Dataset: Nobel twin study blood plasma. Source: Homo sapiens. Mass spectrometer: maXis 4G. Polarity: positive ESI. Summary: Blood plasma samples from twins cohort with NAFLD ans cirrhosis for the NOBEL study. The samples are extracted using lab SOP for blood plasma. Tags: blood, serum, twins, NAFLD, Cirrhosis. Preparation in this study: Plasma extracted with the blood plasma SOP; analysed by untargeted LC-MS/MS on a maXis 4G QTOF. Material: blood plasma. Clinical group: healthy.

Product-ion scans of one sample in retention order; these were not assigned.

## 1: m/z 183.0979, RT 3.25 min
97.9680:52.3 99.9475:15.5 113.9639:14.0 117.9520:13.6 124.0865:13.3 131.9746:14.0 140.9561:15.9 141.9599:100.0 143.0009:28.4 149.1323:11.7 156.1455:19.3 159.9695:59.9 166.8875:14.0 168.2202:12.5

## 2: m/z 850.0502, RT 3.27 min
141.9593:15.0 153.0097:11.4 173.9977:11.6 213.1020:10.9 216.9630:11.4 295.9611:15.5 359.9660:14.7 394.8097:13.2 408.8889:12.4 538.5735:12.7 630.0544:14.7 808.0009:100.0 808.9902:14.2 850.0413:21.4

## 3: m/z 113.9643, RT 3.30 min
90.9460:22.8 105.9347:5.1 113.9651:100.0

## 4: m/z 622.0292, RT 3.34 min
184.0772:3.1 227.9272:4.1 267.9421:3.1 287.9475:5.0 289.9405:5.0 290.9251:5.0 393.9687:4.6 441.2195:3.3 455.9830:3.5 465.9846:3.6 477.9932:3.6 540.0040:12.3 558.0194:4.5 622.0323:100.0

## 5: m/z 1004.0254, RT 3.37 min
249.1099:4.4 367.0440:4.9 377.1089:7.2 390.1440:4.3 432.0749:5.3 679.0811:4.1 693.5413:5.0 727.9120:4.6 788.1635:6.3 813.6182:4.5 943.9907:100.0 944.9865:20.1 946.0125:12.3 958.1732:4.2

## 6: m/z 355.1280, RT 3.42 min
172.9378:6.2 229.1167:6.3 232.9999:5.7 246.0578:5.8 265.0758:6.3 279.1046:9.6 280.9455:6.5 319.0659:6.0 323.0564:7.2 323.1013:100.0 324.1128:20.7 329.1972:6.3 353.1989:7.2 355.1318:72.4

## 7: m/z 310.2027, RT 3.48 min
85.0286:17.6 96.0817:18.1 107.0559:18.1 132.9683:21.4 149.1018:20.5 152.1168:15.7 160.0738:19.5 160.9545:19.0 214.9515:16.7 252.1279:18.1 253.1139:14.8 285.1790:16.2 295.2028:20.5 310.2061:100.0

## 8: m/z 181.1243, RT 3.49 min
82.0291:12.3 99.0050:15.6 112.9579:12.3 113.9642:14.5 123.0832:100.0 124.0841:24.5 136.1191:13.0 140.0828:13.0 141.9612:53.9 157.9791:12.6 159.0087:16.0 159.9707:33.1 163.1120:12.3 164.1180:13.0

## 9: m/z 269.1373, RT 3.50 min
81.0713:9.9 97.0687:10.1 99.0435:10.4 114.0636:8.1 118.1022:10.1 120.9759:8.9 125.0209:8.4 141.0725:8.9 154.9780:9.4 156.9709:9.6 167.0707:10.4 248.0986:11.4 251.0185:10.6 269.1343:100.0

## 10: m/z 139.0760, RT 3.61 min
79.0229:10.4 85.0331:7.9 96.0779:8.6 115.0103:4.2 120.0263:7.7 131.9762:9.3 139.0781:100.0

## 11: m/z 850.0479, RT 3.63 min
168.0935:9.4 226.9126:10.5 245.9412:12.9 248.9150:15.8 267.0562:10.7 299.9322:9.9 327.9844:9.6 328.8327:11.5 348.9687:11.0 483.1416:11.0 501.8027:15.8 691.2820:11.0 808.0001:100.0 809.0232:16.6

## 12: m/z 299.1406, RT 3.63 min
107.0886:10.8 109.1039:12.2 159.9963:11.6 163.0756:21.3 211.1212:14.4 225.1029:13.5 227.1259:10.5 228.1225:10.5 239.0910:14.6 242.9152:11.6 257.2631:16.3 263.8686:11.3 279.2399:20.4 299.1429:100.0

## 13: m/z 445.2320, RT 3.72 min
80.9490:27.6 82.0291:13.7 83.0211:37.6 250.9602:14.3 267.9520:14.0 331.2360:16.1 361.0521:13.4 363.2260:15.2 385.1990:100.0 386.1971:43.2 403.2064:41.9 405.2153:15.2 420.0397:13.0 426.1815:13.4

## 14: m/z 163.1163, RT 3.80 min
75.0271:42.2 88.0231:78.1 95.0092:61.0 96.9944:53.1 99.0024:64.0 116.9668:56.2 127.0867:57.8 137.0556:92.2 139.0328:39.0 145.0162:71.9 145.1022:100.0 147.0824:32.8 160.0714:68.7

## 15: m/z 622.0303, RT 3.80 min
158.0803:2.9 213.1623:2.4 229.9228:3.6 244.9253:2.6 245.9358:2.6 289.9465:4.4 319.2372:3.6 412.2852:21.8 413.2905:4.5 430.2505:2.8 430.3009:2.8 448.3144:3.0 540.0156:5.2 622.0305:100.0

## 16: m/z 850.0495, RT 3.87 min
199.0453:11.8 207.9214:18.8 213.0052:12.9 371.0243:11.3 503.1040:12.6 540.8550:12.4 582.2496:13.7 583.1165:13.4 675.9761:20.2 676.9866:20.7 808.0093:100.0 809.0072:24.5 810.0089:13.7 850.0451:31.7

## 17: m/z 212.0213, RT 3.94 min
80.9942:12.8 99.0010:16.7 99.8700:13.8 102.0312:19.7 127.0009:22.7 131.9306:16.7 143.9991:30.5 151.1130:12.3 167.9890:14.3 170.0160:15.3 173.0176:13.8 184.0776:25.6 192.9971:18.7 212.0245:100.0

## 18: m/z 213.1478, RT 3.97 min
84.9597:14.8 122.0305:9.2 131.9330:9.2 137.0981:10.4 145.0026:10.1 152.9381:12.6 157.1248:10.9 157.9995:16.0 161.9731:9.0 165.1066:15.4 170.9541:15.7 178.0543:16.0 183.0195:10.1 213.1516:100.0

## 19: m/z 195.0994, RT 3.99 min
100.9938:13.2 110.0720:35.0 121.0645:23.9 134.8888:18.3 135.0419:19.3 136.0456:16.2 138.0562:15.2 138.0746:16.2 141.0837:20.8 141.9702:18.3 165.0070:24.4 173.0532:19.3 178.1129:18.3 195.0994:100.0

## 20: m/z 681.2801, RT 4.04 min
152.0712:9.3 240.0951:13.7 258.9808:12.7 279.1196:11.7 299.1404:57.0 300.1489:21.3 301.1567:12.5 322.9254:11.0 353.2013:12.5 390.9641:11.5 411.1476:9.5 429.1144:19.3 429.1672:100.0 592.4821:11.5

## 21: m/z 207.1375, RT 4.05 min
113.0584:7.1 115.1095:9.1 125.9849:6.5 142.9613:7.1 143.0708:7.1 145.1043:6.2 148.0883:10.8 160.0564:10.1 167.9745:9.3 171.0540:10.6 176.0947:7.3 181.0449:7.5 189.0065:8.4 207.1352:100.0

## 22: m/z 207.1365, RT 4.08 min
97.0161:5.7 97.0951:6.2 110.9810:7.2 124.0514:4.1 125.9894:5.6 149.0112:5.7 150.0161:5.7 157.9693:3.8 163.0069:9.2 164.1166:4.9 167.0157:4.6 173.1584:4.0 191.0736:10.0 207.1365:100.0

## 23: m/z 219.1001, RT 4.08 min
81.0328:13.6 84.0979:14.4 107.0886:16.0 131.0015:20.8 144.0629:14.4 152.9979:25.6 159.1259:14.4 178.0701:22.8 195.0851:16.0 195.9433:15.2 203.1523:14.0 210.0327:14.8 214.9982:14.4 219.1012:100.0

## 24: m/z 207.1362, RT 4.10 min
83.0235:6.0 108.9842:4.6 130.0689:9.9 159.0902:7.2 159.9823:6.2 163.9947:5.6 164.1152:4.8 165.1129:12.4 165.9633:5.6 166.9968:4.3 175.0319:5.9 182.9717:3.8 189.0490:7.5 207.1370:100.0

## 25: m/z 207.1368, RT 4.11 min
149.0131:5.6 149.1057:7.8 161.0706:3.9 161.1368:16.1 162.0085:5.2 167.0234:10.4 167.0533:4.8 177.0932:5.8 182.1245:3.7 183.0674:4.3 185.1232:5.5 188.0699:4.9 189.0928:5.9 207.1371:100.0

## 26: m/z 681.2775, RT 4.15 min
225.1089:11.9 231.0808:14.5 239.1223:12.5 299.1394:100.0 300.1365:17.7 309.8224:14.2 391.0751:18.6 413.0637:11.0 425.3166:12.2 429.1612:35.9 483.1949:13.3 531.2113:17.7 570.9976:11.6 596.4145:12.5

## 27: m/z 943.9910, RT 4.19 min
132.9878:9.4 174.0171:8.1 241.1315:9.4 287.1400:9.2 315.1284:7.9 323.2314:10.8 430.3043:9.9 460.0553:10.8 537.1658:11.2 571.1500:7.6 590.9540:7.9 752.8518:7.9 763.1614:10.3 943.9932:100.0

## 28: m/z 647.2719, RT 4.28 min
79.0554:20.0 82.9459:20.0 112.0466:26.2 253.0986:49.8 271.1157:21.3 280.0837:21.3 299.1393:100.0 300.1468:24.4 301.1537:24.4 313.1191:45.8 331.1359:24.0 630.2505:28.4 644.0061:40.9 647.2709:71.5

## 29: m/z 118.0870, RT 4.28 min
87.0372:10.8 99.0710:8.0 101.0590:12.9 118.0886:100.0

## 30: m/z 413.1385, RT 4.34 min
142.9404:100.0 143.9427:4.8 166.1858:5.3 169.1046:8.4 198.1390:13.0 213.1610:5.6 214.1689:8.4 239.1787:5.1 253.1941:10.2 254.2022:17.4 271.2081:9.5 272.2202:14.2 352.1664:14.7 413.1342:8.4
